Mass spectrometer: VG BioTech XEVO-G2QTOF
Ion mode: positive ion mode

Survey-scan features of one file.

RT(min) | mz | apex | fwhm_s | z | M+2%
0.82 | 122.924 | 1.3e3 | 2 | - | -
0.97 | 381.081 | 1.4e3 | 3 | 1 | -
1.08 | 116.018 | 2.6e1 | 4 | - | -
1.09 | 162.023 | 6.3e1 | 2 | - | -
1.14 | 308.088 | 1.4e2 | 2 | - | -
1.18 | 308.085 | 5.6e1 | 3 | - | -
1.23 | 162.019 | 6.8e1 | 2 | - | -
1.37 | 76.024 | 8.5e1 | 4 | - | -
1.37 | 181.043 | 5.9e1 | 3 | - | -
1.37 | 144.012 | 4.2e1 | 2 | - | -
1.39 | 162.023 | 2.7e2 | 4 | - | -
1.39 | 130.050 | 1.1e2 | 3 | - | -
1.39 | 142.034 | 5.7e1 | 4 | - | -
1.40 | 233.064 | 1.4e2 | 4 | - | -
1.40 | 84.045 | 1.2e2 | 4 | - | -
1.40 | 76.021 | 1.2e2 | 5 | - | -
1.41 | 116.016 | 1.2e2 | 3 | - | -
1.43 | 162.019 | 2.1e2 | 5 | - | -
1.52 | 68.999 | 6.8e1 | 7 | - | -
1.77 | 136.073 | 1.7e2 | 3 | - | -
1.77 | 91.052 | 5.6e1 | 3 | - | -
1.83 | 87.100 | 4.0e1 | 4 | - | -
1.87 | 86.096 | 4.6e2 | 6 | - | -
1.92 | 202.180 | 6.6e2 | 4 | - | -
1.92 | 84.079 | 1.1e2 | 1 | - | -
1.92 | 126.129 | 2.7e1 | 1 | - | -
1.93 | 200.164 | 2.8e2 | 3 | - | -
1.97 | 325.139 | 3.0e2 | 1 | - | -
2.16 | 145.026 | 1.6e2 | 3 | - | -
2.16 | 89.041 | 1.3e2 | 2 | - | -
2.16 | 163.041 | 4.9e2 | 5 | - | -
2.16 | 117.035 | 1.4e2 | 4 | - | -
2.16 | 89.034 | 7.3e1 | 3 | - | -
2.16 | 145.023 | 2.0e2 | 2 | - | -
2.16 | 117.030 | 1.2e2 | 2 | - | -
2.17 | 163.036 | 3.5e2 | 6 | - | -
2.17 | 135.042 | 2.2e2 | 1 | - | -
2.17 | 145.031 | 3.5e2 | 3 | - | -
2.18 | 164.043 | 8.0e1 | 4 | - | -
2.27 | 120.080 | 2.0e3 | 3 | 1 | -
2.28 | 103.054 | 2.1e2 | 1 | - | -
2.28 | 131.047 | 6.9e1 | 2 | - | -
2.29 | 166.087 | 4.1e2 | 3 | - | -
2.29 | 107.048 | 1.0e2 | 2 | - | -
2.29 | 149.060 | 4.4e1 | 2 | - | -
2.30 | 93.073 | 3.8e1 | 1 | - | -
2.42 | 220.117 | 1.5e2 | 2 | - | -
2.44 | 163.038 | 2.7e2 | 1 | - | -
2.55 | 160.038 | 2.5e2 | 3 | - | -
2.55 | 132.039 | 4.5e1 | 2 | - | -
2.55 | 188.035 | 7.2e1 | 2 | - | -
2.64 | 325.058 | 4.6e1 | 5 | - | -
2.66 | 163.039 | 1.6e3 | 5 | - | -
2.74 | 273.065 | 2.4e2 | 6 | - | -
2.74 | 297.073 | 2.4e2 | 3 | - | -
2.75 | 709.194 | 4.2e2 | 3 | - | -
2.75 | 499.122 | 2.7e2 | 7 | - | -
2.75 | 692.182 | 2.3e2 | 4 | - | -
2.75 | 164.044 | 7.9e1 | 2 | - | -
2.76 | 273.056 | 4.4e2 | 3 | - | -
2.76 | 325.067 | 2.9e2 | 5 | - | -
2.76 | 297.079 | 1.2e2 | 5 | - | -
2.76 | 518.139 | 1.2e2 | 4 | - | -
2.76 | 279.071 | 2.8e1 | 6 | - | -
2.77 | 157.049 | 2.9e2 | 5 | - | -
2.77 | 517.148 | 1.9e2 | 5 | - | -
2.77 | 343.078 | 1.6e2 | 5 | - | -
2.77 | 273.049 | 1.5e2 | 6 | - | -
2.77 | 139.041 | 1.2e2 | 2 | - | -
2.78 | 269.085 | 4.0e1 | 5 | - | -
2.83 | 295.058 | 1.1e2 | 4 | - | -
2.83 | 295.069 | 9.5e1 | 5 | - | -
2.85 | 691.183 | 5.0e2 | 5 | 1 | -
2.85 | 157.051 | 1.6e2 | 3 | - | -
2.85 | 269.082 | 8.2e1 | 3 | - | -
2.85 | 711.192 | 7.5e1 | 5 | - | -
2.86 | 447.115 | 1.2e3 | 7 | - | -
2.86 | 709.192 | 8.0e2 | 3 | - | -
2.86 | 499.126 | 3.9e2 | 3 | - | -
2.86 | 448.131 | 1.2e2 | 3 | - | -
2.86 | 175.062 | 1.1e2 | 5 | - | -
2.87 | 163.038 | 1.5e3 | 3 | 1 | -
2.87 | 279.064 | 1.3e2 | 2 | - | -
2.87 | 449.122 | 4.3e1 | 4 | - | -
2.88 | 709.203 | 6.9e2 | 4 | 1 | -
2.88 | 139.037 | 2.0e2 | 3 | - | -
2.88 | 355.098 | 1.6e2 | 4 | - | -
2.88 | 251.073 | 7.2e1 | 4 | - | -
2.88 | 355.112 | 4.2e1 | 5 | - | -
2.89 | 273.057 | 2.0e2 | 4 | - | -
2.89 | 710.191 | 1.9e2 | 7 | - | -
2.89 | 500.119 | 1.1e2 | 4 | - | -
2.90 | 129.053 | 7.3e1 | 5 | - | -
2.90 | 516.119 | 6.1e1 | 3 | - | -
3.08 | 79.054 | 1.1e2 | 3 | - | -
3.08 | 145.028 | 2.8e3 | 5 | 1 | -
3.08 | 135.043 | 1.9e3 | 5 | 1 | -
3.08 | 89.038 | 1.1e3 | 6 | 1 | -
3.08 | 107.049 | 3.3e2 | 5 | - | -
3.10 | 63.023 | 9.9e1 | 3 | - | -
3.10 | 117.033 | 1.6e3 | 6 | - | -
3.10 | 77.038 | 1.3e2 | 4 | - | -
3.11 | 163.038 | 7.0e3 | 6 | 1 | -
3.15 | 135.045 | 6.7e2 | 4 | - | -
3.16 | 90.038 | 3.7e1 | 4 | - | -
3.21 | 117.030 | 1.5e2 | 3 | - | -
3.22 | 164.046 | 5.1e1 | 6 | - | -
3.38 | 107.048 | 8.7e1 | 8 | - | -
3.40 | 163.038 | 3.1e3 | 2 | 1 | -
3.40 | 145.028 | 1.4e3 | 2 | - | -
3.40 | 135.044 | 8.6e2 | 4 | - | -
3.40 | 117.033 | 8.5e2 | 3 | - | -
3.40 | 89.038 | 5.8e2 | 3 | - | -
3.54 | 235.180 | 1.6e3 | 4 | 1 | -
3.54 | 86.096 | 1.3e3 | 4 | - | -
3.64 | 934.238 | 1.2e2 | 2 | 1 | -
3.65 | 852.297 | 1.2e2 | 1 | - | -
3.65 | 803.202 | 2.0e2 | 2 | - | -
3.65 | 803.168 | 6.1e1 | 2 | - | -
3.66 | 723.238 | 4.2e1 | 2 | - | -
3.66 | 179.045 | 6.6e1 | 1 | - | -
3.66 | 932.245 | 9.1e2 | 5 | 1 | -
3.67 | 852.285 | 1.6e2 | 1 | - | -
3.75 | 916.247 | 1.8e3 | 3 | - | -
3.75 | 836.311 | 7.4e1 | 3 | - | -
3.75 | 789.218 | 6.1e1 | 3 | - | -
3.75 | 918.248 | 3.8e2 | 3 | 1 | -
3.80 | 224.164 | 4.4e3 | 4 | 1 | -
3.80 | 124.111 | 1.8e3 | 3 | 1 | -
3.80 | 93.069 | 3.6e2 | 3 | - | -
3.81 | 91.055 | 1.6e2 | 3 | - | -
3.82 | 95.086 | 5.5e1 | 2 | - | -
3.91 | 303.049 | 2.9e3 | 3 | - | -
3.93 | 611.163 | 4.0e2 | 3 | - | -
3.93 | 465.101 | 2.7e2 | 4 | - | -
4.02 | 287.056 | 7.5e2 | 1 | - | -
4.07 | 153.017 | 4.4e2 | 2 | - | -
4.07 | 229.052 | 3.1e2 | 2 | - | -
4.07 | 303.049 | 6.1e3 | 2 | 1 | -
4.07 | 149.023 | 8.1e1 | 2 | - | -
4.08 | 137.023 | 1.5e2 | 3 | - | -
4.08 | 201.052 | 1.3e2 | 2 | - | -
4.08 | 145.063 | 4.6e1 | 2 | - | -
4.09 | 155.057 | 4.2e1 | 2 | - | -
4.10 | 135.044 | 4.1e1 | 6 | - | -
4.11 | 287.054 | 2.3e4 | 3 | 1 | 3
4.11 | 449.106 | 5.7e3 | 3 | 1 | -
4.43 | 481.185 | 6.7e1 | 2 | - | -
4.44 | 648.212 | 1.3e3 | 3 | 1 | -
4.44 | 122.025 | 1.2e2 | 2 | - | -
4.44 | 509.178 | 1.3e2 | 2 | - | -
4.49 | 433.112 | 6.7e2 | 4 | 1 | -
4.49 | 271.059 | 3.1e3 | 4 | 1 | -
4.58 | 286.050 | 2.9e2 | 3 | 1 | -
4.65 | 615.195 | 7.0e1 | 1 | - | -
4.66 | 632.216 | 1.3e3 | 3 | 1 | 16
4.66 | 493.202 | 6.5e1 | 3 | - | -
4.68 | 122.026 | 1.2e2 | 3 | - | -
4.68 | 614.200 | 8.3e1 | 3 | - | -
4.75 | 818.273 | 6.0e2 | 3 | 1 | -
4.75 | 493.192 | 2.2e1 | 2 | - | -
4.76 | 818.310 | 2.7e2 | 2 | - | -
4.76 | 689.235 | 1.5e2 | 1 | - | -
4.77 | 88.040 | 2.4e1 | 2 | - | -
4.78 | 122.025 | 3.5e2 | 1 | - | -
4.78 | 511.173 | 4.5e1 | 5 | - | -
4.78 | 527.197 | 3.2e2 | 3 | - | -
4.79 | 648.211 | 3.6e3 | 4 | 1 | 15
4.79 | 509.174 | 4.2e2 | 3 | - | -
4.79 | 510.182 | 2.7e2 | 4 | - | -
4.88 | 509.166 | 3.5e1 | 3 | - | -
4.91 | 777.279 | 2.7e2 | 2 | - | -
4.92 | 779.245 | 4.3e1 | 3 | - | -
4.97 | 620.250 | 6.0e2 | 1 | - | -
4.98 | 621.267 | 1.6e2 | 1 | - | -
4.99 | 621.243 | 1.8e2 | 1 | 1 | -
5.05 | 528.192 | 3.8e1 | 3 | - | -
5.05 | 608.153 | 1.5e2 | 4 | - | -
5.05 | 491.165 | 8.1e1 | 5 | - | -
5.07 | 509.178 | 4.0e2 | 4 | 1 | -
5.07 | 607.144 | 3.9e2 | 2 | - | -
5.07 | 492.179 | 4.8e1 | 4 | - | -
5.13 | 632.220 | 2.3e3 | 2 | 1 | -
5.13 | 483.202 | 1.7e2 | 3 | - | -
5.14 | 493.183 | 1.9e2 | 3 | - | -
5.14 | 634.205 | 1.2e2 | 3 | - | -
5.14 | 635.232 | 5.4e1 | 2 | - | -
5.15 | 512.196 | 3.8e1 | 5 | - | -
5.24 | 511.182 | 7.0e1 | 4 | - | -
5.28 | 187.077 | 1.1e2 | 5 | - | -
5.29 | 475.175 | 3.2e2 | 6 | - | -
5.29 | 466.195 | 9.0e1 | 6 | - | -
5.30 | 493.187 | 5.1e2 | 7 | 1 | -
5.30 | 451.179 | 2.1e2 | 3 | - | -
5.30 | 465.190 | 1.7e2 | 4 | - | -
5.32 | 591.155 | 9.3e2 | 5 | - | -
5.40 | 504.212 | 5.4e1 | 3 | - | -
5.41 | 503.209 | 9.5e1 | 1 | - | -
5.41 | 449.224 | 6.8e1 | 2 | - | -
5.42 | 431.220 | 1.2e2 | 2 | - | -
5.42 | 234.137 | 3.8e1 | 2 | - | -
5.42 | 565.211 | 7.6e2 | 3 | 1 | -
5.42 | 547.209 | 4.2e1 | 1 | - | -
5.42 | 195.118 | 3.1e1 | 1 | - | -
5.43 | 155.083 | 2.7e1 | 2 | - | -
5.43 | 159.118 | 2.5e1 | 1 | - | -
5.43 | 503.195 | 4.2e1 | 3 | - | -
5.46 | 119.085 | 3.5e1 | 6 | - | -
5.51 | 527.192 | 1.6e3 | 7 | 1 | 7
5.51 | 509.182 | 3.9e2 | 7 | 1 | -
5.51 | 491.164 | 6.0e1 | 6 | - | -
5.52 | 510.196 | 1.9e2 | 9 | - | -
5.52 | 481.198 | 1.8e2 | 7 | - | -
5.52 | 485.181 | 1.4e2 | 6 | - | -
5.52 | 491.178 | 9.1e1 | 3 | - | -
5.56 | 528.191 | 3.3e2 | 4 | - | -
5.56 | 481.185 | 1.3e2 | 5 | - | -
5.57 | 526.286 | 3.9e1 | 5 | - | -
5.65 | 588.270 | 3.1e2 | 2 | 1 | -
5.65 | 251.138 | 7.4e1 | 1 | - | -
5.66 | 421.250 | 5.0e1 | 2 | - | -
5.69 | 491.161 | 5.9e1 | 1 | - | -
5.70 | 509.183 | 3.5e2 | 3 | - | -
5.71 | 463.175 | 8.1e1 | 2 | - | -
5.79 | 597.199 | 5.8e2 | 2 | - | -
5.84 | 483.201 | 1.5e3 | 8 | - | -
5.84 | 485.210 | 6.9e1 | 5 | - | -
5.85 | 610.170 | 2.6e2 | 6 | 1 | -
5.91 | 609.166 | 6.6e2 | 8 | - | -
5.91 | 494.184 | 8.6e1 | 4 | - | -
5.91 | 591.137 | 3.8e1 | 5 | - | -
5.92 | 466.199 | 8.5e1 | 6 | - | -
5.92 | 493.171 | 8.3e1 | 5 | - | -
5.93 | 611.157 | 4.2e1 | 3 | - | -
5.95 | 483.196 | 6.1e2 | 2 | - | -
5.95 | 493.181 | 1.4e2 | 2 | - | -
5.98 | 465.196 | 5.4e1 | 2 | - | -
6.05 | 509.169 | 6.9e1 | 4 | - | -
6.06 | 509.187 | 1.2e2 | 2 | - | -
6.26 | 511.193 | 5.6e1 | 1 | - | -
6.30 | 423.287 | 1.4e2 | 1 | - | -
6.33 | 510.179 | 8.3e1 | 3 | - | -
6.34 | 509.192 | 2.0e2 | 3 | - | -
6.61 | 475.175 | 1.1e2 | 4 | - | -
6.62 | 494.176 | 1.9e2 | 3 | - | -
6.62 | 476.170 | 4.6e1 | 2 | - | -
6.62 | 159.081 | 3.9e1 | 3 | - | -
6.62 | 155.087 | 3.6e1 | 2 | - | -
6.63 | 171.081 | 7.3e1 | 3 | - | -
6.63 | 189.092 | 3.0e1 | 3 | - | -
6.63 | 185.093 | 5.9e1 | 2 | - | -
6.64 | 493.183 | 8.3e2 | 4 | 1 | -
6.90 | 630.288 | 7.3e1 | 2 | - | -
7.72 | 253.086 | 7.0e1 | 4 | - | -
7.72 | 433.166 | 5.1e1 | 4 | - | -
7.72 | 131.087 | 4.4e1 | 4 | - | -
7.73 | 511.197 | 2.3e3 | 4 | 1 | 7
7.73 | 493.188 | 1.3e3 | 4 | 1 | 6
7.73 | 512.197 | 6.5e2 | 5 | 1 | -
7.73 | 475.175 | 3.2e2 | 4 | - | -
7.73 | 494.179 | 1.9e2 | 5 | - | -
7.73 | 433.178 | 5.1e1 | 4 | - | -
7.74 | 494.199 | 1.5e2 | 4 | - | -
7.74 | 429.169 | 3.6e1 | 5 | - | -
7.75 | 387.165 | 6.6e1 | 5 | - | -
7.77 | 171.080 | 5.5e1 | 3 | - | -
7.78 | 143.087 | 7.3e1 | 1 | - | -
10.89 | 123.118 | 3.5e1 | 3 | - | -
10.90 | 109.099 | 6.0e1 | 4 | - | -
10.90 | 267.263 | 4.6e1 | 4 | - | -
10.90 | 83.088 | 2.8e1 | 5 | - | -
10.92 | 111.115 | 3.2e1 | 5 | - | -
11.08 | 93.070 | 6.5e1 | 5 | - | -
11.11 | 225.161 | 7.8e1 | 4 | - | -
11.14 | 224.159 | 2.3e2 | 11 | - | -
11.15 | 124.116 | 8.3e1 | 11 | - | -
11.35 | 224.165 | 3.6e2 | 12 | - | -
11.41 | 607.292 | 1.6e3 | 2 | - | -
11.66 | 224.164 | 2.6e2 | 14 | - | -
11.68 | 124.113 | 8.4e1 | 5 | - | -
12.17 | 124.111 | 1.1e2 | 8 | - | -
12.20 | 224.158 | 5.6e1 | 7 | - | -
12.21 | 124.115 | 9.0e1 | 3 | - | -
12.34 | 224.164 | 2.3e2 | 10 | - | -
12.45 | 93.070 | 4.0e1 | 8 | - | -
12.46 | 224.159 | 1.2e2 | 4 | - | -
12.62 | 226.178 | 6.2e1 | 6 | - | -
12.63 | 224.165 | 2.9e2 | 8 | - | -
12.63 | 124.111 | 1.3e2 | 6 | - | -
13.48 | 97.966 | 7.5e1 | 5 | - | -
13.82 | 97.970 | 5.4e1 | 4 | - | -
14.67 | 97.967 | 6.4e1 | 6 | - | -
